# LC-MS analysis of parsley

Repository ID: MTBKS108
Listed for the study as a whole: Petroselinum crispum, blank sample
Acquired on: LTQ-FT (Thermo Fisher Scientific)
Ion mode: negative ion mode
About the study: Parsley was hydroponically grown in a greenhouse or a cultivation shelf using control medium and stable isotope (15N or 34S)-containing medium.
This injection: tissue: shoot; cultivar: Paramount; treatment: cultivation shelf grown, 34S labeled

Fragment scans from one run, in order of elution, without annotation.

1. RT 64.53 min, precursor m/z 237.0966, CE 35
mz, rel_int
81.891, 3
92.947, 2
96.960, 3
109.090, 2
111.143, 5
113.111, 7
146.952, 4
161.051, 5
163.072, 12
181.010, 7
191.123, 22
193.034, 33
195.031, 6
202.924, 7
204.955, 4
219.060, 100
221.188, 30

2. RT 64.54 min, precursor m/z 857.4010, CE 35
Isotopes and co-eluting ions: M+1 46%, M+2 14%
mz, rel_int
269.912, 20
398.443, 22
432.513, 8
456.250, 18
459.548, 9
536.356, 17
545.405, 21
564.118, 40
582.628, 21
587.540, 19
608.250, 13
643.726, 9
681.726, 18
729.966, 14
731.961, 71
738.700, 45
757.021, 24
762.520, 18
790.309, 8
794.590, 41
798.272, 27
799.257, 18
810.115, 9
812.896, 20
814.308, 100
834.801, 13
839.511, 76
840.576, 74

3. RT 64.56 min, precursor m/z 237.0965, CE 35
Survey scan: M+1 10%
mz, rel_int
72.888, 13
78.945, 4
81.921, 15
97.049, 42
109.022, 9
114.933, 8
130.056, 4
134.978, 11
139.167, 39
158.932, 5
161.177, 3
173.124, 6
174.949, 13
178.958, 16
190.999, 51
193.079, 92
195.239, 40
204.907, 9
209.218, 32
216.926, 8
219.067, 100
221.181, 32
221.820, 9

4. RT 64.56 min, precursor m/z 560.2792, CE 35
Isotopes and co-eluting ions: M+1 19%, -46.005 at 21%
mz, rel_int
221.992, 8
324.383, 3
394.300, 2
438.093, 3
469.846, 8
475.841, 9
481.355, 3
496.302, 3
500.307, 5
501.439, 7
514.344, 100
515.323, 8
516.215, 71
521.657, 4
527.891, 4
542.253, 4

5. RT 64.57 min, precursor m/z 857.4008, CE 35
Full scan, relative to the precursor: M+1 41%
mz, rel_int
268.718, 11
293.032, 12
525.566, 11
564.658, 10
577.456, 5
585.446, 16
649.668, 9
657.383, 9
691.414, 12
710.463, 17
721.605, 34
725.154, 22
732.182, 7
746.448, 11
760.443, 12
762.359, 27
768.219, 5
772.381, 10
787.528, 30
812.283, 18
813.898, 18
814.511, 100
821.344, 7
825.429, 18
829.462, 20
839.656, 18
840.372, 41
844.446, 12

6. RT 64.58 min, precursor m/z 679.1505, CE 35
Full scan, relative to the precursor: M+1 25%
mz, rel_int
633.542, 2
635.208, 100

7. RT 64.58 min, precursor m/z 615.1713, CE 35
mz, rel_int
289.161, 4
305.123, 3
307.233, 17
313.219, 5
325.337, 10
349.200, 9
403.372, 2
425.181, 13
427.284, 43
451.246, 22
469.182, 100
471.187, 87
495.345, 6
508.437, 2
509.181, 13
513.273, 19
539.471, 3
552.636, 4
553.338, 26
555.418, 2
570.335, 8
571.252, 21
579.024, 2
583.295, 3
585.239, 4
596.412, 4
597.370, 25

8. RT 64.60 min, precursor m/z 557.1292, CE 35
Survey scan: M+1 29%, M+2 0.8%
mz, rel_int
472.001, 3
513.072, 5
514.194, 100
519.213, 3
539.547, 3
540.467, 4

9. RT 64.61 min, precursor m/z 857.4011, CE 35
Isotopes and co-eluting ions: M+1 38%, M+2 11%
mz, rel_int
269.274, 28
308.185, 19
436.285, 22
485.295, 22
527.178, 27
563.391, 12
588.153, 16
603.261, 9
604.073, 8
638.604, 13
656.865, 34
697.774, 23
698.476, 13
706.524, 20
714.157, 13
723.623, 9
726.470, 16
758.245, 14
764.490, 17
798.455, 15
812.574, 24
814.236, 100
815.555, 35
821.649, 7
822.536, 16
835.682, 13
839.756, 55
840.677, 20

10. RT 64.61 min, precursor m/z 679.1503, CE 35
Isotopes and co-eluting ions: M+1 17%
mz, rel_int
635.187, 100
647.259, 3
661.243, 3

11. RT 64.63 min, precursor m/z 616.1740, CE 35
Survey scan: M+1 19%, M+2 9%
mz, rel_int
289.352, 10
307.062, 14
308.024, 12
311.227, 13
312.093, 13
313.256, 28
425.269, 15
427.453, 25
428.472, 20
439.456, 9
451.192, 13
469.283, 100
471.049, 89
472.342, 11
495.176, 17
513.360, 11
531.829, 12
553.352, 11
554.513, 13
555.490, 17
556.257, 21
571.101, 58
572.310, 24
583.638, 20
593.223, 18
597.244, 52
597.892, 18
598.789, 10

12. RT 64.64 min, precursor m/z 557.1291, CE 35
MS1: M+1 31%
mz, rel_int
301.149, 2
350.105, 2
472.071, 5
514.308, 100
522.603, 3
539.481, 2
540.118, 2

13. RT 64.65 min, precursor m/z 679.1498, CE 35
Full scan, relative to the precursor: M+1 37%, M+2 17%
mz, rel_int
237.194, 2
387.390, 3
556.335, 2
602.586, 3
603.240, 2
632.821, 2
635.291, 100
647.207, 3
660.822, 2
661.641, 2

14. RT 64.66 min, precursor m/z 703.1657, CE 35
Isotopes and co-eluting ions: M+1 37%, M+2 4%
mz, rel_int
451.202, 3
452.318, 6
616.423, 6
617.773, 3
659.149, 43
660.254, 100

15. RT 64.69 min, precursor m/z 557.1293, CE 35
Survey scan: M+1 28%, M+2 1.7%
mz, rel_int
437.504, 2
472.286, 2
514.168, 100

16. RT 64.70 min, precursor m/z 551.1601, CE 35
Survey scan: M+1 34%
mz, rel_int
285.091, 27
349.049, 2
465.224, 2
507.338, 100

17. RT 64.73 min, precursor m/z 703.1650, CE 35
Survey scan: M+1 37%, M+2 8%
mz, rel_int
451.213, 5
615.403, 3
617.146, 3
659.124, 100

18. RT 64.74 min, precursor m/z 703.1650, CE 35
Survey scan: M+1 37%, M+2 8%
mz, rel_int
618.339, 2
659.059, 22
660.208, 100

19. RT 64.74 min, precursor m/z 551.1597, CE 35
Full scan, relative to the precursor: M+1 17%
mz, rel_int
285.130, 28
465.407, 4
507.229, 100

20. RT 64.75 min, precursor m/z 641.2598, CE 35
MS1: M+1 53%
mz, rel_int
564.185, 2
565.360, 53
597.353, 13
608.642, 5
609.249, 100
623.294, 5

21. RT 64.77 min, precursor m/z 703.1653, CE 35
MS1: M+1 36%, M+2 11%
mz, rel_int
451.304, 4
615.207, 2
617.251, 3
659.145, 100

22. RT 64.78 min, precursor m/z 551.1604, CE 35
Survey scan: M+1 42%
mz, rel_int
285.054, 30
465.260, 3
507.237, 100

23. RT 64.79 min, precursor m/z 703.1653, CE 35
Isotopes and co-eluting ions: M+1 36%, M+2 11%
mz, rel_int
494.472, 3
523.619, 2
563.603, 2
583.107, 2
615.678, 2
616.400, 4
619.271, 3
642.795, 2
659.513, 9
660.538, 25
661.358, 100
667.106, 4
669.189, 7
673.114, 4
682.537, 8
686.469, 7

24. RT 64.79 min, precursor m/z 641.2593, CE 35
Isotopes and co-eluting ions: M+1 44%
mz, rel_int
545.288, 4
553.343, 2
565.371, 42
595.193, 2
597.132, 9
609.362, 100
623.171, 2

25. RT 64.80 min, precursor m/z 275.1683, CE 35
mz, rel_int
257.235, 100
259.261, 3

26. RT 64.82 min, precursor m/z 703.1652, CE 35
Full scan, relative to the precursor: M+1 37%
mz, rel_int
451.232, 3
615.350, 3
617.327, 4
659.135, 100

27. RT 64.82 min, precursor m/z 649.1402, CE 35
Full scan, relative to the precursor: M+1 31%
mz, rel_int
546.373, 3
589.279, 2
603.482, 5
605.238, 100
617.177, 2
630.619, 3
631.238, 2

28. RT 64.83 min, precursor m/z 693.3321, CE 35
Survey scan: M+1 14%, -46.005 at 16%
mz, rel_int
277.143, 7
308.119, 2
335.224, 4
415.314, 7
417.842, 3
421.104, 4
431.977, 3
441.530, 2
517.751, 3
531.188, 6
533.206, 2
536.210, 7
598.014, 5
601.089, 3
605.301, 2
631.448, 2
633.679, 8
647.177, 100
647.798, 7
649.598, 11
651.379, 4
657.218, 2
661.231, 2
675.133, 9
676.450, 2

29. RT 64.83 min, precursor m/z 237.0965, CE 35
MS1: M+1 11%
mz, rel_int
98.867, 100
194.127, 4

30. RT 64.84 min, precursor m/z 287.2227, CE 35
mz, rel_int
155.116, 2
211.141, 3
226.991, 3
239.196, 5
241.271, 15
243.247, 9
251.195, 4
265.172, 3
267.253, 10
269.235, 100
270.261, 2
271.275, 3

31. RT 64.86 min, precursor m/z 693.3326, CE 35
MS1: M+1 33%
mz, rel_int
397.227, 3
630.348, 2
647.322, 100
648.844, 2
657.363, 4
675.400, 12

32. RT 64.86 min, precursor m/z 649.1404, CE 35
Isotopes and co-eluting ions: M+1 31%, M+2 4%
mz, rel_int
397.301, 8
398.168, 9
415.377, 5
416.316, 7
449.261, 2
565.258, 2
605.339, 100
631.414, 4

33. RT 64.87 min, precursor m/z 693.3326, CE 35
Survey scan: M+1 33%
mz, rel_int
316.063, 3
323.324, 3
384.357, 5
415.114, 3
437.208, 2
467.763, 3
486.386, 3
538.436, 4
542.494, 5
555.249, 4
569.899, 5
620.461, 5
632.204, 2
633.440, 3
646.246, 4
647.206, 8
648.201, 100
650.388, 7
658.614, 3
662.472, 7
664.415, 2
676.049, 4
677.781, 4

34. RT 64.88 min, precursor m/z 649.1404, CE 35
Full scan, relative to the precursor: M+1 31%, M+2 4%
mz, rel_int
311.384, 3
319.219, 3
354.004, 3
362.155, 5
397.391, 6
398.463, 13
399.340, 22
416.268, 5
417.406, 7
477.500, 5
504.307, 5
513.497, 3
545.983, 4
557.393, 9
564.001, 3
576.196, 7
588.425, 7
599.600, 4
600.659, 5
603.428, 6
604.542, 22
606.271, 100
607.188, 13
614.034, 3
617.312, 3
618.614, 6
631.565, 11
632.371, 11

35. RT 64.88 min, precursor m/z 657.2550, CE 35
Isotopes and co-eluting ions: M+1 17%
mz, rel_int
257.126, 23
259.219, 38
295.310, 5
301.111, 80
305.309, 5
355.168, 29
388.096, 5
502.430, 4
503.134, 4
506.344, 5
511.283, 5
515.219, 7
555.368, 9
563.419, 9
569.439, 5
581.470, 26
589.152, 4
595.813, 8
597.240, 4
610.954, 21
611.582, 4
613.366, 44
623.825, 7
625.322, 100
629.495, 8
635.041, 5
638.869, 32
639.968, 8

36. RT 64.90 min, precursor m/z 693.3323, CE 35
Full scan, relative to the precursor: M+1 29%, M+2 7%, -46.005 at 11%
mz, rel_int
397.163, 2
647.273, 100
649.246, 2

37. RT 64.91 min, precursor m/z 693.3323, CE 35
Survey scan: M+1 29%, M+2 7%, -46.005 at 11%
mz, rel_int
234.820, 3
282.297, 2
306.070, 4
338.783, 3
379.126, 3
397.304, 6
398.128, 4
413.152, 2
415.172, 2
465.176, 3
490.375, 4
541.502, 4
604.656, 4
614.527, 2
616.870, 2
624.554, 6
627.840, 3
647.304, 71
648.294, 100
650.620, 9
651.442, 4
656.202, 3
658.386, 3
662.195, 4
663.164, 4
674.394, 3
675.565, 19
676.501, 16

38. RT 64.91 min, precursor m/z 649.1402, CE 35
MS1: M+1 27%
mz, rel_int
234.932, 6
250.005, 2
251.302, 5
253.169, 7
277.157, 2
287.105, 2
288.053, 4
397.224, 61
398.200, 53
399.206, 3
415.294, 37
416.252, 14
417.347, 3
423.404, 2
486.354, 3
487.443, 2
525.477, 2
564.552, 2
589.424, 3
602.402, 6
605.258, 100
630.664, 5
631.466, 3
639.353, 5

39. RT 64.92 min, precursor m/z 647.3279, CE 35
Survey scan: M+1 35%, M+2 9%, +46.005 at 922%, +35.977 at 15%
mz, rel_int
235.037, 7
249.246, 5
253.245, 8
305.193, 4
397.256, 100
415.278, 47
545.247, 2
563.032, 2
603.472, 4
629.423, 4

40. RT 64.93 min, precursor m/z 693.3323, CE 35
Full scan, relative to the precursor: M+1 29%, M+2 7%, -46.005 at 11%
mz, rel_int
249.074, 5
255.321, 4
259.260, 5
356.051, 3
378.416, 3
399.354, 3
416.336, 5
432.319, 3
449.241, 3
457.202, 3
473.195, 3
487.340, 4
519.505, 7
531.565, 7
563.235, 24
577.321, 6
609.050, 10
610.633, 4
631.359, 12
633.378, 8
634.274, 8
647.320, 4
648.702, 72
649.399, 100
651.211, 31
662.988, 19
676.073, 3
677.232, 34

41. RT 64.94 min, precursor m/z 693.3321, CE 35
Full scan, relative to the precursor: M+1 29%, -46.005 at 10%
mz, rel_int
268.799, 4
345.389, 3
397.374, 8
415.267, 14
416.425, 2
520.421, 6
544.116, 3
604.325, 6
618.581, 2
619.498, 6
631.603, 4
647.489, 22
648.251, 100
650.606, 3
658.396, 5
675.624, 5
676.263, 8

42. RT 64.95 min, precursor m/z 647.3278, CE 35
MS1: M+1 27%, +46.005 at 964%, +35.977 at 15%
mz, rel_int
235.105, 6
249.289, 5
253.158, 5
287.222, 3
305.118, 3
397.207, 100
415.174, 53
603.390, 3
611.343, 2
629.340, 5

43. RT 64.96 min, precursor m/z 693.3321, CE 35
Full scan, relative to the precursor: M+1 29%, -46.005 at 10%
mz, rel_int
277.256, 2
308.277, 2
310.293, 3
398.473, 3
495.017, 3
515.623, 4
516.321, 2
533.583, 4
541.250, 3
545.066, 5
555.101, 3
560.687, 5
572.335, 5
590.478, 4
599.674, 3
631.313, 13
647.383, 5
648.261, 19
649.396, 100
651.400, 34
663.335, 5
673.534, 4
677.266, 12

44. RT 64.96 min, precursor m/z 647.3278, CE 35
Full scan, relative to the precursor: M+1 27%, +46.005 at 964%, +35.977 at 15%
mz, rel_int
235.088, 10
249.147, 2
250.220, 2
253.180, 15
254.134, 5
288.123, 2
304.928, 3
340.025, 2
379.289, 7
380.322, 3
397.272, 89
398.291, 100
415.240, 76
416.258, 62
425.179, 3
516.760, 2
521.658, 2
560.819, 2
564.487, 4
597.172, 2
600.658, 2
604.083, 8
612.213, 6
619.273, 2
630.487, 2

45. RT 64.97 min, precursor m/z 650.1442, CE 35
mz, rel_int
254.186, 8
305.121, 10
391.405, 7
397.308, 36
398.260, 55
399.154, 79
400.251, 6
415.269, 43
416.212, 37
417.293, 26
477.537, 7
551.315, 8
557.554, 13
560.364, 10
566.396, 8
573.040, 19
578.487, 7
579.380, 13
580.812, 8
588.173, 6
589.375, 7
603.698, 6
604.706, 15
606.347, 100
611.907, 9
627.666, 6
631.563, 18
632.554, 21

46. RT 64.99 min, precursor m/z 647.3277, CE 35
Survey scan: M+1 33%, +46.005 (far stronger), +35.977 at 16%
mz, rel_int
235.080, 5
249.181, 8
253.169, 7
287.192, 2
305.077, 4
397.188, 100
415.227, 48

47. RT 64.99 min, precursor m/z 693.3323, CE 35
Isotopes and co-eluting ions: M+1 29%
mz, rel_int
269.157, 4
317.360, 6
395.400, 4
397.986, 4
399.348, 3
465.290, 3
485.242, 4
532.284, 5
585.262, 4
593.744, 4
601.488, 2
609.006, 9
611.175, 5
623.425, 6
631.157, 2
647.281, 6
648.260, 11
649.344, 100
651.178, 13
657.173, 2
662.643, 5
663.430, 9
677.660, 12
679.677, 2

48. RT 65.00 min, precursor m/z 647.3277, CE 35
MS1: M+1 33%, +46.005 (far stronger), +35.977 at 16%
mz, rel_int
235.040, 7
236.166, 5
250.209, 6
253.233, 8
253.999, 2
287.009, 3
288.079, 3
305.014, 5
338.369, 4
397.210, 100
398.202, 67
415.191, 43
416.272, 52
542.591, 2
562.092, 2
604.121, 5
612.201, 3

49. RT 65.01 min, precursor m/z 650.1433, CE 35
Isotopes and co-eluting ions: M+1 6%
mz, rel_int
235.099, 11
250.272, 7
287.316, 3
288.170, 10
288.923, 3
300.227, 3
307.159, 5
325.166, 3
397.291, 41
398.314, 76
399.282, 100
400.243, 6
415.328, 7
416.427, 24
417.313, 70
419.381, 4
472.144, 5
487.543, 4
506.526, 4
522.037, 4
530.588, 3
564.117, 6
576.542, 3
578.540, 3
605.606, 4
606.357, 15
614.668, 5
632.330, 20

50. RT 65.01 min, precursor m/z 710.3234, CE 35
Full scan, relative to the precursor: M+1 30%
mz, rel_int
228.041, 24
237.052, 16
272.161, 15
279.204, 54
341.270, 14
369.067, 32
379.388, 13
380.204, 100
405.121, 21
444.395, 40
446.030, 16
502.115, 24
542.562, 15
546.145, 17
550.255, 13
622.818, 38
633.171, 29
635.126, 24
642.374, 14
647.516, 24
650.336, 18
663.736, 48
664.355, 11
665.590, 30
666.675, 22
691.853, 14
692.490, 37
694.534, 80

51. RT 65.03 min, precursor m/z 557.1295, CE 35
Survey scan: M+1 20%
mz, rel_int
471.197, 3
513.188, 100
